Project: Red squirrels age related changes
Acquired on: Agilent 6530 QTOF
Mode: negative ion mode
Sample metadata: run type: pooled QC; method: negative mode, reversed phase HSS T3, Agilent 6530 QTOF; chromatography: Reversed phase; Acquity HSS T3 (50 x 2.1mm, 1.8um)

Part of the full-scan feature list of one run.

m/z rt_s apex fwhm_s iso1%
410.195 1294 2.5e3 8 48
461.278 1294 1.5e3 4 -
775.388 1294 4.2e3 7 43
269.211 1294 3.8e3 3 22
776.388 1294 2.1e3 6 27
331.204 1295 5.7e3 4 22
243.196 1295 4.2e3 3 17
467.296 1295 2.6e3 4 27
353.191 1295 2.2e3 2 -
395.157 1295 2.0e3 3 -
363.215 1296 6.0e3 4 25
477.320 1296 3.5e3 4 38
569.405 1296 2.8e3 4 31
423.274 1296 1.9e3 9 -
420.091 1296 1.3e3 4 -
431.201 1296 1.3e3 4 -
293.211 1297 8.3e3 5 21
511.291 1297 5.6e3 4 -
405.261 1297 2.4e3 5 31
555.427 1298 8.4e3 3 37
102.954 1298 2.2e3 26 -
502.271 1299 7.5e3 3 27
580.288 1299 3.9e3 3 30
570.259 1299 1.8e3 3 30
648.273 1299 1.3e3 4 36
484.304 1299 3.8e3 4 -
494.290 1299 1.6e3 4 53
529.248 1299 1.3e3 3 -
525.342 1300 2.7e3 4 26
173.926 1300 1.9e3 23 -
475.291 1300 3.6e3 4 39
299.222 1300 2.7e3 4 -
164.927 1300 1.8e3 31 -
586.315 1300 1.4e3 3 -
477.254 1301 2.2e3 3 -
271.228 1301 8.4e3 4 18
132.942 1301 1.7e3 18 -
376.237 1302 5.3e3 2 -
431.279 1302 4.6e3 7 36
443.231 1302 1.6e3 4 -
